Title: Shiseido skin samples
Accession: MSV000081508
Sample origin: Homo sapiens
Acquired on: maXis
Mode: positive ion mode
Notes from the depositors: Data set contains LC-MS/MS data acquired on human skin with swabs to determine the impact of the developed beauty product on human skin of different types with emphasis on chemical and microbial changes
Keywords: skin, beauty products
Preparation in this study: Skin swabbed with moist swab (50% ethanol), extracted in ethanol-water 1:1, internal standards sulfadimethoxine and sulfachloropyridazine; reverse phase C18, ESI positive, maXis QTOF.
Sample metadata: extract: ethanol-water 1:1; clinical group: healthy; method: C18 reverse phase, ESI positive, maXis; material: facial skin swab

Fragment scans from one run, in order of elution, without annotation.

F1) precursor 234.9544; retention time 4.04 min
(147.076 : 44)|(156.982 : 246)|(161.026 : 193)|(198.934 : 97)|(200.071 : 220)|(201.945 : 156)|(202.954 : 187)|(208.058 : 132)|(216.103 : 70)|(216.927 : 125)|(233.074 : 143)|(234.954 : 999).

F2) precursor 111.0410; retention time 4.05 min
(83.434 : 114)|(87.008 : 193)|(88.023 : 378)|(90.526 : 342)|(98.513 : 221)|(99.532 : 999)|(108.536 : 444).

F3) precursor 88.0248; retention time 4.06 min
(79.017 : 201)|(88.026 : 999).

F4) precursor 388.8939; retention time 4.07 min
(217.898 : 370)|(221.112 : 268)|(234.865 : 406)|(236.879 : 229)|(246.859 : 262)|(253.028 : 214)|(262.918 : 223)|(272.882 : 280)|(284.264 : 355)|(284.875 : 346)|(292.902 : 349)|(296.821 : 229)|(298.840 : 265)|(299.956 : 391)|(307.205 : 214)|(308.337 : 244)|(310.922 : 340)|(316.846 : 289)|(316.865 : 214)|(317.851 : 397)|(329.887 : 244)|(330.236 : 280)|(332.865 : 232)|(334.867 : 250)|(336.168 : 214)|(343.350 : 412)|(345.051 : 283)|(350.860 : 298)|(359.887 : 256)|(369.885 : 301)|(370.890 : 379)|(372.883 : 217)|(373.223 : 244)|(373.857 : 313)|(386.890 : 999)|(387.233 : 496).

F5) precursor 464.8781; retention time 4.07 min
(164.023 : 179)|(177.108 : 189)|(183.118 : 173)|(189.092 : 171)|(234.965 : 195)|(251.075 : 185)|(255.865 : 166)|(267.103 : 187)|(279.198 : 232)|(314.867 : 169)|(315.849 : 177)|(318.891 : 177)|(331.881 : 193)|(332.877 : 201)|(350.866 : 284)|(352.791 : 175)|(357.815 : 214)|(368.871 : 325)|(369.882 : 193)|(371.837 : 273)|(374.824 : 426)|(379.806 : 201)|(385.093 : 173)|(386.841 : 189)|(392.836 : 253)|(406.840 : 171)|(410.842 : 432)|(418.848 : 169)|(422.195 : 251)|(426.100 : 193)|(428.852 : 933)|(437.343 : 271)|(446.861 : 999)|(448.869 : 419)|(462.692 : 206)|(463.235 : 210).

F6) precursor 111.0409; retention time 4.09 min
(90.526 : 622)|(92.525 : 299)|(97.028 : 349)|(98.515 : 206)|(99.533 : 999)|(100.032 : 210)|(101.110 : 61)|(108.537 : 196).

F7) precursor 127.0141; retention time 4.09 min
(84.962 : 883)|(89.939 : 488)|(89.961 : 976)|(99.001 : 918)|(108.992 : 999)|(116.009 : 825)|(116.931 : 941).

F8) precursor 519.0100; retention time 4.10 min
(89.061 : 377)|(133.091 : 792)|(177.114 : 271)|(190.058 : 452)|(256.082 : 283)|(259.924 : 245)|(297.170 : 403)|(352.853 : 336)|(378.353 : 370)|(383.047 : 279)|(393.218 : 294)|(395.982 : 426)|(397.877 : 501)|(402.095 : 253)|(402.219 : 381)|(403.211 : 377)|(430.771 : 238)|(434.343 : 347)|(434.942 : 388)|(463.737 : 320)|(472.108 : 377)|(474.816 : 332)|(491.142 : 268)|(498.490 : 999)|(498.991 : 400)|(500.517 : 343)|(504.149 : 339)|(504.334 : 336)|(507.501 : 890)|(508.011 : 452)|(508.509 : 969)|(516.502 : 562)|(517.109 : 298)|(517.339 : 339)|(519.017 : 328).

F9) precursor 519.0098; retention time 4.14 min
(133.087 : 288)|(173.100 : 288)|(175.128 : 288)|(209.964 : 251)|(235.162 : 248)|(239.151 : 218)|(265.913 : 305)|(277.108 : 288)|(319.070 : 245)|(342.920 : 332)|(396.942 : 288)|(402.209 : 251)|(419.780 : 406)|(419.847 : 319)|(425.481 : 466)|(449.806 : 302)|(452.972 : 271)|(462.836 : 305)|(463.258 : 241)|(464.329 : 271)|(481.941 : 278)|(487.120 : 211)|(487.579 : 389)|(487.695 : 319)|(489.804 : 332)|(496.934 : 218)|(498.266 : 298)|(498.485 : 372)|(498.654 : 221)|(500.335 : 225)|(502.803 : 255)|(507.494 : 999)|(507.966 : 208)|(510.054 : 339)|(511.319 : 329)|(517.242 : 238).

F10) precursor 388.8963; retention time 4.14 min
(203.137 : 339)|(209.066 : 513)|(236.883 : 449)|(246.874 : 399)|(257.045 : 339)|(266.246 : 348)|(269.906 : 394)|(274.887 : 321)|(280.934 : 573)|(284.034 : 426)|(284.872 : 376)|(292.904 : 816)|(296.848 : 587)|(300.863 : 426)|(314.848 : 999)|(316.841 : 325)|(318.872 : 541)|(322.880 : 610)|(327.190 : 797)|(339.945 : 624)|(341.899 : 568)|(348.892 : 504)|(350.202 : 413)|(350.828 : 422)|(351.864 : 413)|(352.381 : 339)|(352.868 : 472)|(353.392 : 325)|(353.878 : 344)|(361.870 : 435)|(370.885 : 899)|(371.883 : 610)|(372.875 : 614)|(378.912 : 518)|(379.887 : 578)|(386.890 : 472).

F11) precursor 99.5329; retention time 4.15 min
(79.018 : 802)|(88.024 : 999)|(97.029 : 277).

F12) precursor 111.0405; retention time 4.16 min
(74.986 : 487)|(79.018 : 261)|(87.002 : 999)|(88.025 : 620).

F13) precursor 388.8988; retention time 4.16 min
(105.016 : 267)|(212.209 : 186)|(219.101 : 176)|(229.110 : 360)|(235.902 : 160)|(238.871 : 305)|(243.164 : 163)|(249.100 : 344)|(264.877 : 251)|(265.890 : 220)|(272.842 : 186)|(274.894 : 285)|(283.878 : 155)|(287.127 : 194)|(292.901 : 409)|(321.089 : 210)|(323.845 : 194)|(327.158 : 186)|(327.355 : 145)|(328.921 : 215)|(332.863 : 184)|(334.863 : 362)|(336.863 : 347)|(351.188 : 217)|(354.869 : 254)|(358.441 : 168)|(359.860 : 246)|(368.881 : 168)|(369.196 : 158)|(369.883 : 427)|(370.885 : 624)|(371.879 : 254)|(378.817 : 197)|(387.205 : 606)|(387.260 : 166)|(388.897 : 999).

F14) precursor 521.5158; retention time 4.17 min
(103.078 : 274)|(133.088 : 414)|(175.094 : 231)|(181.050 : 244)|(189.053 : 216)|(241.114 : 314)|(270.115 : 247)|(276.157 : 262)|(309.183 : 311)|(320.919 : 414)|(328.215 : 222)|(330.966 : 299)|(333.944 : 299)|(349.354 : 225)|(349.906 : 323)|(356.085 : 222)|(357.045 : 222)|(395.465 : 323)|(397.858 : 311)|(411.825 : 408)|(436.325 : 259)|(475.806 : 241)|(480.436 : 265)|(488.809 : 231)|(490.812 : 219)|(498.497 : 402)|(507.498 : 999)|(508.003 : 835)|(516.506 : 268)|(519.017 : 396)|(519.285 : 619)|(519.323 : 280)|(519.891 : 372).

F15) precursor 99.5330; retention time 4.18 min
(79.015 : 65)|(88.024 : 974)|(88.938 : 48)|(89.023 : 196)|(97.012 : 240)|(97.031 : 999).

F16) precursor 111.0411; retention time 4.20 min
(74.977 : 365)|(88.022 : 840)|(90.527 : 999)|(99.534 : 575).

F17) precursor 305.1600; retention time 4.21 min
(178.964 : 100)|(192.134 : 93)|(199.170 : 73)|(204.092 : 59)|(207.081 : 89)|(208.056 : 117)|(213.879 : 140)|(215.039 : 149)|(265.067 : 143)|(266.892 : 119)|(270.879 : 14)|(273.931 : 118)|(277.097 : 52)|(279.938 : 77)|(286.935 : 21)|(291.898 : 121)|(303.153 : 112)|(303.194 : 159)|(305.158 : 999).

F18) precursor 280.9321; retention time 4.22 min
(195.924 : 517)|(202.954 : 517)|(203.920 : 333)|(205.080 : 577)|(211.956 : 636)|(214.927 : 343)|(218.891 : 412)|(221.932 : 999)|(222.040 : 104)|(224.898 : 681)|(230.934 : 547)|(232.936 : 318)|(242.905 : 502)|(251.058 : 219)|(251.079 : 398)|(262.072 : 403)|(262.917 : 517)|(263.908 : 283)|(268.958 : 785)|(269.910 : 522)|(270.912 : 487)|(278.922 : 542)|(279.086 : 244).

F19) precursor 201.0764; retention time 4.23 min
(111.113 : 94)|(138.916 : 64)|(164.932 : 97)|(165.137 : 58)|(172.970 : 66)|(183.141 : 74)|(183.184 : 78)|(183.988 : 46)|(184.948 : 18)|(184.972 : 85)|(193.942 : 138)|(201.073 : 999).

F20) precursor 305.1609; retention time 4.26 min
(158.067 : 65)|(160.914 : 66)|(194.984 : 41)|(195.055 : 83)|(249.911 : 99)|(252.098 : 45)|(260.919 : 39)|(265.996 : 68)|(268.991 : 84)|(271.930 : 68)|(272.107 : 52)|(282.124 : 79)|(285.172 : 66)|(286.938 : 69)|(287.108 : 51)|(303.137 : 71)|(303.172 : 67)|(305.158 : 999).

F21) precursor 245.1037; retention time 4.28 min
(187.126 : 79)|(190.121 : 96)|(195.042 : 73)|(196.940 : 77)|(203.137 : 59)|(236.199 : 73)|(242.948 : 67)|(245.101 : 999).

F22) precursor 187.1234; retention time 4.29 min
(109.100 : 79)|(129.946 : 139)|(152.954 : 109)|(154.955 : 197)|(163.962 : 146)|(170.958 : 129)|(173.051 : 178)|(184.963 : 180)|(187.122 : 999).

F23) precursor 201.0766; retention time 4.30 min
(107.049 : 529)|(140.070 : 542)|(166.962 : 444)|(176.980 : 953)|(177.976 : 398)|(181.987 : 999)|(182.980 : 601)|(184.970 : 881).

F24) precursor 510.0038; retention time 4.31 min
(89.062 : 119)|(133.083 : 465)|(163.072 : 141)|(186.985 : 161)|(220.122 : 131)|(227.063 : 132)|(298.166 : 125)|(309.076 : 173)|(340.923 : 119)|(351.199 : 185)|(369.256 : 141)|(375.809 : 161)|(378.887 : 200)|(379.036 : 165)|(399.796 : 122)|(408.360 : 142)|(410.831 : 120)|(411.662 : 139)|(413.289 : 222)|(415.251 : 163)|(425.158 : 153)|(437.224 : 120)|(456.984 : 192)|(462.172 : 180)|(472.261 : 141)|(476.810 : 249)|(480.486 : 139)|(481.265 : 124)|(484.808 : 168)|(498.491 : 453)|(500.022 : 124)|(501.043 : 195)|(507.295 : 638)|(507.497 : 999)|(507.797 : 541)|(508.000 : 234).

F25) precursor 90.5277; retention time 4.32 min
(79.018 : 999)|(79.035 : 458)|(88.021 : 400)|(88.523 : 728)|(90.525 : 408).

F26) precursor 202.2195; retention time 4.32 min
(95.088 : 28)|(141.957 : 42)|(148.956 : 38)|(152.032 : 26)|(173.927 : 34)|(180.118 : 8)|(182.987 : 31)|(183.985 : 24)|(184.207 : 27)|(184.968 : 70)|(195.008 : 32)|(202.216 : 999).

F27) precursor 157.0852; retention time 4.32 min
(121.031 : 67)|(121.949 : 104)|(124.972 : 90)|(131.930 : 60)|(133.985 : 105)|(134.045 : 69)|(134.944 : 70)|(138.988 : 80)|(142.983 : 92)|(157.086 : 999).

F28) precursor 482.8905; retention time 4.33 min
(103.075 : 535)|(112.992 : 287)|(117.091 : 411)|(181.039 : 314)|(199.137 : 414)|(227.105 : 451)|(233.073 : 241)|(238.154 : 348)|(253.079 : 334)|(262.916 : 324)|(263.860 : 281)|(290.907 : 294)|(292.892 : 364)|(305.851 : 354)|(314.853 : 250)|(332.874 : 254)|(350.887 : 354)|(361.796 : 250)|(366.877 : 264)|(369.887 : 294)|(389.843 : 297)|(394.196 : 291)|(421.829 : 398)|(426.838 : 254)|(428.862 : 618)|(435.016 : 291)|(448.003 : 434)|(449.822 : 274)|(458.255 : 374)|(464.873 : 999)|(466.812 : 281)|(472.256 : 391)|(473.532 : 334)|(473.566 : 338)|(480.398 : 431)|(481.244 : 324).

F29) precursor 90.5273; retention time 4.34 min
(79.021 : 999)|(88.025 : 989)|(88.839 : 194).

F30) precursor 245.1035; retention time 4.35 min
(195.941 : 110)|(217.096 : 117)|(227.137 : 157)|(229.039 : 214)|(245.100 : 999).
